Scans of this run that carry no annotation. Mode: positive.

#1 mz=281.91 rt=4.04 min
135.03 456; 162.06 496; 168.68 433; 179.99 559; 219.95 582; 220.03 456; 226.99 433; 231.97 480; 241.00 464; 246.08 999; 250.00 456; 264.09 653; 265.09 566; 268.46 519

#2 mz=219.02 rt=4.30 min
92.00 596; 95.96 550; 131.98 578; 133.03 834; 139.53 586; 140.97 504; 154.94 586; 159.00 522; 165.01 871; 185.98 532; 192.01 999; 200.99 586; 210.04 605; 219.01 816

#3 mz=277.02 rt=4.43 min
97.99 463; 130.05 512; 133.05 471; 140.00 625; 150.98 585; 175.99 479; 181.04 471; 188.99 999; 205.34 471; 212.00 495; 216.94 999; 227.47 479; 229.50 503; 251.96 463

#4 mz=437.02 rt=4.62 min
159.02 443; 186.01 712; 220.95 469; 227.40 556; 256.97 591; 274.98 478; 295.50 599; 295.95 504; 308.92 513; 313.90 469; 348.07 999; 358.60 443; 363.92 582; 406.04 495

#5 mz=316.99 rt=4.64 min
113.03 866; 136.93 999; 166.98 491; 201.00 658; 211.00 491; 214.97 483; 225.01 466; 226.96 541; 238.03 475; 243.03 466; 244.99 724; 246.88 483; 263.49 491; 283.03 591

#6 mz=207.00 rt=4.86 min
94.36 500; 119.02 592; 125.98 518; 128.03 703; 128.98 999; 133.98 694; 139.01 527; 151.01 703; 152.97 555; 154.58 518; 161.01 805; 182.04 527; 184.99 537; 195.99 509

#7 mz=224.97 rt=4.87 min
98.98 444; 104.96 495; 110.97 563; 119.59 452; 136.93 640; 150.69 478; 154.98 461; 176.99 487; 179.02 555; 184.97 999; 189.99 452; 194.98 435; 196.50 521; 216.89 435

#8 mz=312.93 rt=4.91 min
156.98 257; 175.01 252; 177.01 307; 192.98 277; 193.01 262; 203.52 317; 258.44 257; 259.44 277; 263.02 262; 275.93 252; 276.91 346; 294.92 999; 295.92 252; 312.93 529

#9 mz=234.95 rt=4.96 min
74.76 256; 153.04 400; 157.00 256; 163.54 321; 170.04 283; 190.44 288; 195.06 302; 197.97 251; 203.92 325; 215.98 297; 216.94 409; 223.96 256; 234.65 297; 234.95 999

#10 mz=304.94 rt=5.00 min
162.44 474; 164.94 491; 170.97 483; 191.97 466; 194.90 474; 198.93 999; 212.46 517; 218.94 483; 234.95 610; 237.97 517; 238.92 525; 260.97 728; 282.94 517; 293.90 517

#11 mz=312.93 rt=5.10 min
184.02 561; 230.99 462; 237.04 677; 258.91 784; 259.47 454; 269.90 512; 276.91 999; 278.91 537; 287.90 537; 292.40 512; 294.92 974; 295.92 462; 296.12 462; 312.93 570

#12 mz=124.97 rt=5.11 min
103.51 566; 106.03 340; 114.97 474; 115.02 566; 115.97 999; 117.48 525; 123.06 381

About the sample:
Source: Mus musculus
Instrument: maXis
Study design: Mass spectrometry of mouse samples from a maternal immune stimulation model of autism. Samples cover feces, intestine, cecum, brain and serum, plus plant feed and control runs.
Material: intestine
Study: Autism MIA mouse model 20140808
Repository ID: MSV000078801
